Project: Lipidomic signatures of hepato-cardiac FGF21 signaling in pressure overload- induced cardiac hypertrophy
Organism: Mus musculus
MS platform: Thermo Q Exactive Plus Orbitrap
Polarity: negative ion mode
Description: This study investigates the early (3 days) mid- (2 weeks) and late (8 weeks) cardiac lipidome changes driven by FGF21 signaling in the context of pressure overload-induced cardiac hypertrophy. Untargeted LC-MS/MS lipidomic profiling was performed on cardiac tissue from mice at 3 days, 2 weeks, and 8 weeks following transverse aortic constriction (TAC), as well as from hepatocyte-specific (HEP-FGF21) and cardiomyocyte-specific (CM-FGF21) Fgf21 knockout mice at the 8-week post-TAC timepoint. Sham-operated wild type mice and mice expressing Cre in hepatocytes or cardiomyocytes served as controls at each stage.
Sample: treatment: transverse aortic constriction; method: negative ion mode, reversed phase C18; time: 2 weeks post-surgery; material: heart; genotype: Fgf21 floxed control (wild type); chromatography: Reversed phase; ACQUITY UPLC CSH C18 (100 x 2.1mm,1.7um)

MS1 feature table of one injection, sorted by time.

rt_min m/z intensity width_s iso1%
12.94 365.0248 8.3e4 127 -
12.94 332.9985 8.1e4 85 -
12.94 245.0042 8.1e4 38 -
12.94 243.8993 7.1e4 19 -
12.96 276.9915 9.7e4 35 -
12.96 515.0151 7.5e4 78 -
12.96 531.0270 6.7e4 154 -
12.98 246.9999 1.4e5 147 -
12.98 337.0299 1.2e5 217 -
12.98 356.9996 9.4e4 59 -
12.98 368.9997 9.0e4 113 -
12.98 319.0027 8.6e4 70 -
12.98 264.9910 7.7e4 224 -
12.98 507.0282 6.8e4 83 -
12.98 559.0217 6.6e4 144 -
12.99 914.6045 2.8e5 8 48
12.99 355.0203 1.6e5 145 -
12.99 627.5326 9.7e4 5 -
12.99 423.0082 9.6e4 67 -
12.99 315.0078 8.3e4 97 -
12.99 161.9124 8.0e4 33 -
12.99 628.5255 7.6e4 4 -
12.99 477.0183 7.3e4 146 -
12.99 483.0455 6.9e4 136 -
12.99 459.0278 6.3e4 49 -
12.99 471.0088 6.3e4 66 -
13.01 690.4779 1.1e5 5 47
13.01 533.0425 1.1e5 15 -
13.01 449.0234 8.6e4 33 -
13.01 230.9878 7.7e4 18 -
13.01 220.9837 7.7e4 282 -
13.01 633.0372 7.6e4 104 -
13.01 164.9957 7.5e4 30 -
13.01 252.9905 7.3e4 126 -
13.01 647.0527 7.2e4 35 -
13.01 505.0118 7.2e4 156 -
13.01 817.6179 6.9e4 5 -
13.01 567.0282 6.7e4 129 -
13.01 279.0065 6.6e4 79 -
13.01 641.0253 6.5e4 10 -
13.01 641.0449 6.5e4 40 -
13.01 503.0157 6.4e4 61 -
13.01 509.0439 6.4e4 16 -
13.02 704.5455 3.2e5 5 46
13.02 748.5411 1.2e5 7 -
13.02 265.0107 9.5e4 140 -
13.02 284.9970 8.2e4 82 -
13.02 307.0025 7.9e4 193 -
13.02 240.9903 7.3e4 163 -
13.02 287.0126 7.2e4 108 -
13.02 445.0122 6.9e4 191 -
13.03 626.5292 2.5e5 5 -
13.03 662.5740 2.5e5 6 46
13.03 395.0154 8.5e4 19 -
13.03 413.0060 7.5e4 180 -
13.03 569.0243 7.4e4 158 -
13.03 415.0018 6.9e4 27 -
13.03 449.0071 6.5e4 26 -
13.03 523.0402 6.4e4 27 -
13.04 812.5432 1.6e5 7 50
13.04 861.6337 1.2e5 8 -
13.04 297.1627 9.8e4 27 -
13.04 883.4557 9.5e4 7 -
13.04 453.0182 7.6e4 89 -
13.04 527.0151 7.6e4 43 -
13.04 615.0463 7.4e4 40 -
13.04 219.0044 7.1e4 124 -
13.04 639.0653 6.8e4 13 -
13.04 1042.4132 6.6e4 5 -
13.06 714.5455 3.0e5 8 47
13.06 1490.1171 2.5e5 5 99
13.06 782.5717 2.4e5 7 54
13.06 433.0120 1.2e5 78 -
13.06 866.5927 1.2e5 12 61
13.06 385.0113 7.7e4 137 -
13.07 892.4869 2.8e5 7 -
13.07 473.2829 2.0e5 21 34
13.07 601.0308 8.0e4 83 -
13.07 431.0162 7.5e4 60 -
13.07 621.0381 7.0e4 62 -
13.07 591.0470 6.9e4 10 -
13.07 266.9900 6.8e4 88 -
13.07 236.9954 6.3e4 41 -
13.08 760.5653 1.4e5 5 -
13.08 890.6293 1.3e5 6 52
13.08 212.9973 1.2e5 26 -
13.08 268.9857 8.8e4 68 -
13.08 1007.5542 8.5e4 27 -
13.08 298.9964 7.4e4 142 -
13.08 525.0191 7.1e4 129 -
13.08 336.9936 7.0e4 169 -
13.10 698.5503 3.1e5 6 48
13.10 868.6087 1.1e5 25 -
13.10 742.5408 9.0e4 24 -
13.10 892.6086 8.1e4 12 -
13.12 896.6398 1.4e5 5 -
13.12 816.5770 1.0e5 21 -
13.12 792.5564 6.8e4 18 -
13.12 244.9852 6.4e4 144 -
13.13 774.5453 2.0e5 15 55
13.13 797.5808 1.7e5 4 -
13.13 943.5004 1.6e5 5 -
13.13 966.6350 1.2e5 4 -
13.13 583.0398 8.1e4 79 -
13.13 869.6484 7.8e4 10 -
13.15 790.5404 3.6e5 32 -
13.15 653.5481 3.5e5 5 -
13.15 931.6226 2.5e5 6 83
13.15 757.6275 2.1e5 5 60
13.15 704.5454 2.1e5 7 -
13.15 626.5483 1.8e5 13 38
13.15 834.6354 1.7e5 5 57
13.15 920.6405 1.5e5 5 81
13.15 250.9948 1.4e5 142 -
13.15 677.5459 1.2e5 11 -
13.15 767.5434 6.9e4 15 -
13.15 467.0339 6.8e4 177 -
13.16 966.5748 3.6e5 6 51
13.16 965.5754 2.4e5 5 -
13.16 842.5924 2.2e5 16 50
13.16 757.6134 2.0e5 7 59
13.16 807.6167 1.9e5 6 53
13.16 705.5796 1.6e5 3 -
13.16 826.6421 1.5e5 3 -
13.16 870.4966 1.5e5 4 61
13.16 855.5955 9.3e4 20 63
13.16 831.6593 8.1e4 13 -
13.16 421.0120 7.5e4 30 -
13.16 367.0204 7.1e4 69 -
13.16 513.0190 6.5e4 10 -
13.16 869.6121 6.4e4 22 -
13.18 790.5978 2.5e5 7 47
13.18 919.5009 1.4e5 11 75
13.18 834.5305 1.1e5 26 -
13.18 918.5024 8.1e4 9 -
13.18 159.0650 7.4e4 26 -
13.19 878.5927 2.8e5 29 52
13.19 754.5768 1.9e5 6 -
13.19 791.5436 1.8e5 29 -
13.19 218.9880 1.6e5 76 -
13.19 545.0256 8.0e4 37 -
13.19 397.0111 7.6e4 126 -
13.20 850.5611 1.6e5 29 59
13.20 854.5923 1.0e5 30 -
13.22 868.6443 1.1e5 5 -
13.22 230.9881 9.3e4 19 -
13.22 215.8453 7.7e4 3 -
13.22 257.0051 6.7e4 20 -
13.23 892.6449 3.5e5 5 41
13.23 501.0362 9.5e4 132 -
13.23 995.5541 7.1e4 8 -
13.24 724.5388 3.0e5 15 32
13.24 869.6759 2.9e5 5 66
13.24 766.5400 1.2e5 24 -
13.24 281.0056 6.5e4 3 -
13.25 816.6133 2.8e5 7 41
13.25 927.5061 1.4e5 6 -
13.25 766.5768 1.3e5 5 -
13.25 762.5813 1.1e5 3 -
13.26 928.5185 2.1e5 3 70
13.26 908.6400 1.6e5 5 68
13.26 633.5580 1.6e5 7 55
13.26 187.9408 9.1e4 28 -
13.26 459.3274 8.7e4 20 -
13.26 413.0259 7.9e4 99 -
13.26 977.5215 7.6e4 4 -
13.26 298.9962 6.3e4 6 -
13.28 752.5614 2.7e5 4 -
13.28 870.5637 2.4e5 5 44
13.28 481.3327 1.8e5 15 40
13.28 900.5075 1.6e5 4 -
13.28 833.6317 1.3e5 5 -
13.28 696.5070 1.0e5 25 -
13.28 792.5927 9.7e4 4 -
13.28 860.6502 8.7e4 8 -
13.28 505.3330 7.8e4 21 -
13.28 627.0291 7.4e4 55 -
13.28 926.5066 6.8e4 3 -
13.28 567.0286 6.4e4 13 -
13.29 808.5857 3.6e5 5 56
13.29 950.5071 3.5e5 6 -
13.29 992.5899 1.9e5 7 54
13.29 957.6374 1.5e5 8 70
13.29 189.0071 1.0e5 63 -
13.29 481.0129 8.1e4 73 -
13.29 381.0201 7.6e4 5 -
13.29 473.0048 7.2e4 138 -
13.29 941.4753 7.2e4 4 -
13.29 495.0286 6.6e4 73 -
13.30 832.5872 3.2e5 4 58
13.30 1264.8340 1.6e5 3 -
13.30 451.0027 7.1e4 16 -
13.31 1178.7792 1.9e5 4 96
13.31 692.5453 1.9e5 3 -
13.31 614.5289 1.7e5 3 -
13.31 991.5918 9.3e4 6 -
13.31 249.0156 7.4e4 47 -
13.31 597.0189 7.3e4 159 -
13.31 195.0065 6.3e4 16 -
13.33 764.5508 3.5e5 4 -
13.33 1152.7642 2.6e5 4 64
13.33 1211.7518 1.0e5 9 70
13.33 156.8936 9.7e4 69 -
13.33 212.9972 9.1e4 9 -
13.33 896.6407 7.9e4 5 -
13.33 255.0061 7.2e4 232 -
13.34 771.5623 2.5e5 4 -
13.34 910.6563 2.3e5 6 51
13.34 612.5574 1.7e5 4 -
13.34 673.5745 1.3e5 5 -
13.34 206.9879 9.4e4 159 -
13.34 243.9528 7.7e4 6 -
13.36 712.5662 2.5e5 6 49
13.36 732.5561 2.3e5 5 48
13.36 336.9935 6.3e4 6 -
13.37 220.8867 2.4e5 14 -
13.37 198.8635 1.9e5 6 -
13.37 215.8453 1.2e5 6 -
13.37 259.9010 1.1e5 9 -
13.37 202.8564 1.0e5 6 -
13.37 802.4704 9.9e4 5 -
13.37 199.8502 9.4e4 6 -
13.37 301.9559 8.4e4 6 -
13.37 161.9124 7.0e4 5 -
13.37 856.6079 6.8e4 20 -
13.39 222.8838 1.8e5 9 -
13.39 880.6084 7.2e4 6 -
13.39 281.0056 6.7e4 13 -
13.39 595.0224 6.5e4 13 -
13.40 790.5716 9.7e4 6 -
13.40 421.0119 7.3e4 9 -
13.42 676.5892 3.6e5 5 63
13.42 819.6610 3.1e5 5 52
13.42 872.6398 2.9e5 9 57
13.42 868.6442 2.0e5 5 -
13.42 877.4903 1.9e5 6 -
13.42 894.6609 1.6e5 5 56
13.42 876.4917 8.6e4 4 -
13.44 718.5611 3.6e5 4 -
13.44 960.6701 2.8e5 5 -
13.44 774.5816 2.4e5 11 53
13.44 695.5043 2.1e5 25 -
13.44 828.4863 2.0e5 7 56
13.44 762.6025 1.4e5 9 37
13.44 401.0059 8.5e4 88 -
13.44 631.5426 6.4e4 11 -
13.46 925.6630 3.1e5 3 57
13.46 1005.6060 3.0e5 4 -
13.46 911.6260 9.9e4 5 -
13.48 874.6647 3.5e5 4 48
13.48 808.5864 3.2e5 4 -
13.48 830.6093 2.3e5 9 -
13.48 904.5160 1.4e5 4 -
13.49 990.7103 3.5e5 4 53
13.49 784.5878 2.1e5 13 55
13.49 682.5993 9.9e4 4 -
13.49 746.5138 9.2e4 28 -
13.49 525.0558 7.3e4 18 -
13.51 885.6105 1.5e5 5 -
13.51 870.6604 8.8e4 3 -
13.51 598.5170 8.0e4 14 -
13.51 271.0013 7.6e4 194 -
13.51 411.0093 7.0e4 8 -
13.51 164.8942 6.8e4 22 -
13.52 899.6466 3.4e5 7 48
13.52 863.6864 2.3e5 4 48
13.52 844.6431 2.2e5 8 -
13.52 286.9962 7.7e4 22 -
13.52 635.0531 6.8e4 4 -
13.54 358.9955 8.8e4 56 -
13.54 597.0189 8.3e4 60 -
13.54 244.9852 7.5e4 48 -
13.54 215.0918 7.3e4 66 -
13.55 230.9875 8.4e4 9 -
13.55 601.0302 8.4e4 5 -
13.55 503.0160 8.0e4 5 -
13.55 255.0261 7.4e4 96 -
13.55 340.8600 7.1e4 9 -
13.55 491.0339 6.9e4 58 -
13.55 523.0403 6.6e4 40 -
13.56 686.5769 2.3e5 3 -
13.56 241.0102 1.6e5 77 -
13.56 918.6236 9.9e4 10 59
13.56 1009.5689 8.7e4 9 61
13.56 331.0029 8.5e4 75 -
13.56 403.0215 8.4e4 290 -
13.56 365.0048 8.1e4 11 -
13.57 1187.7521 2.9e5 7 76
13.57 832.6097 2.5e5 15 67
13.57 259.0011 1.6e5 65 -
13.57 854.5030 1.3e5 4 -
13.57 233.0039 1.3e5 242 -
13.57 569.0241 9.3e4 74 -
13.57 537.0178 8.8e4 125 -
13.57 212.9972 8.6e4 5 -
13.57 543.0465 8.1e4 103 -
13.57 349.0135 7.6e4 15 -
13.57 249.0155 7.1e4 35 -
13.57 381.0194 7.0e4 25 -
13.57 547.0582 6.8e4 30 -
13.57 850.6102 6.4e4 5 86
13.58 883.6921 2.3e5 6 63
13.58 903.5068 1.8e5 4 62
13.58 902.5068 9.8e4 4 -
13.58 365.0248 8.5e4 60 -
13.58 880.5176 7.0e4 3 -
13.58 854.5924 6.5e4 16 -
13.58 335.0142 6.4e4 11 -
13.59 769.6234 3.1e5 4 44
13.59 816.5931 2.4e5 5 55
13.59 792.5921 1.3e5 5 -
13.59 487.0204 9.4e4 83 -
13.59 551.0335 9.0e4 165 -
13.59 974.6165 8.7e4 5 -
13.60 870.6243 1.9e5 17 -
13.60 230.9882 1.0e5 47 -
13.60 206.9719 8.9e4 119 -
13.60 245.0041 8.6e4 9 -
13.60 367.0205 8.6e4 33 -
13.60 597.0554 7.0e4 24 -
13.61 743.6083 2.5e5 4 51
13.61 417.0173 9.6e4 22 -
13.61 176.9971 9.2e4 176 -
13.62 971.6535 3.4e5 8 -
13.62 936.6714 1.9e5 6 60
13.62 1005.6069 1.9e5 7 -
13.62 1008.6089 7.0e4 6 -
13.62 431.0328 6.6e4 51 -
13.62 427.0212 6.3e4 18 -
13.64 910.6562 2.4e5 5 33
13.64 387.0268 1.0e5 89 -
13.64 222.9994 1.0e5 54 -
13.64 204.9886 9.0e4 88 -
13.64 1213.7673 8.3e4 5 72
13.64 205.0085 7.7e4 70 -
13.64 389.0061 7.6e4 22 -
13.64 433.0484 7.2e4 66 -
13.64 421.0119 6.7e4 7 -
13.64 481.0129 6.6e4 31 -
13.64 559.0217 6.5e4 49 -
13.64 187.1060 6.5e4 39 -
13.64 397.0108 6.4e4 6 -
13.66 750.5564 1.9e5 4 -
13.66 782.6091 1.3e5 4 -
13.66 351.0091 1.3e5 63 -
13.66 305.0232 1.2e5 27 -
13.66 283.0013 1.2e5 37 -
13.66 180.9883 1.1e5 88 -
13.66 871.6272 1.0e5 19 -
13.66 463.0227 8.5e4 69 -
13.66 248.9991 7.8e4 38 -
13.66 236.9789 6.8e4 21 -
13.66 313.0122 6.4e4 70 -
13.68 258.9008 3.3e5 10 -
13.68 830.6090 1.0e5 4 -
13.68 509.0243 7.2e4 41 -
13.68 834.5305 6.9e4 15 -
13.68 625.0499 6.6e4 105 -
13.69 871.6639 3.5e5 3 -
13.69 921.5166 2.7e5 5 55
13.69 201.8581 2.0e5 10 -
13.69 726.5816 1.9e5 10 49
13.69 844.6435 1.9e5 5 -
13.69 872.5124 1.9e5 6 45
13.69 670.6001 1.8e5 6 47
13.69 895.6829 1.6e5 3 -
13.69 920.5176 1.2e5 3 -
13.69 716.5608 1.2e5 4 -
13.69 894.6242 1.1e5 6 41
13.69 397.0310 7.0e4 112 -
13.69 623.0539 6.7e4 25 -
13.71 742.5767 1.7e5 9 -
13.71 682.5999 1.2e5 7 58
13.71 1072.7386 1.1e5 4 -
13.71 784.5768 9.0e4 3 -
13.72 818.6294 3.0e5 4 -
13.72 212.9972 8.8e4 8 -
13.72 479.0339 8.0e4 74 -
13.72 429.0371 7.9e4 217 -
13.72 515.0151 6.6e4 55 -
13.74 758.5932 3.2e5 4 -
13.74 974.6622 1.2e5 4 -
13.74 369.0361 9.8e4 38 -
13.74 336.9935 7.6e4 60 -
13.74 507.0283 6.9e4 32 -
13.74 499.0207 6.8e4 69 -
13.74 973.6632 6.6e4 11 -
13.74 485.0246 6.6e4 80 -
13.74 173.0020 6.3e4 24 -
13.76 656.5568 3.3e5 3 -
13.76 776.5724 2.7e5 3 -
13.76 686.5772 2.4e5 3 -
13.76 160.9726 2.0e5 37 -
13.76 718.5092 1.9e5 3 -
13.76 154.9913 8.7e4 225 -
13.76 303.0075 8.6e4 36 -
13.76 245.0040 8.5e4 6 -
13.76 505.0116 8.1e4 87 -
13.76 224.9951 7.5e4 199 -
13.76 289.0118 7.4e4 45 -
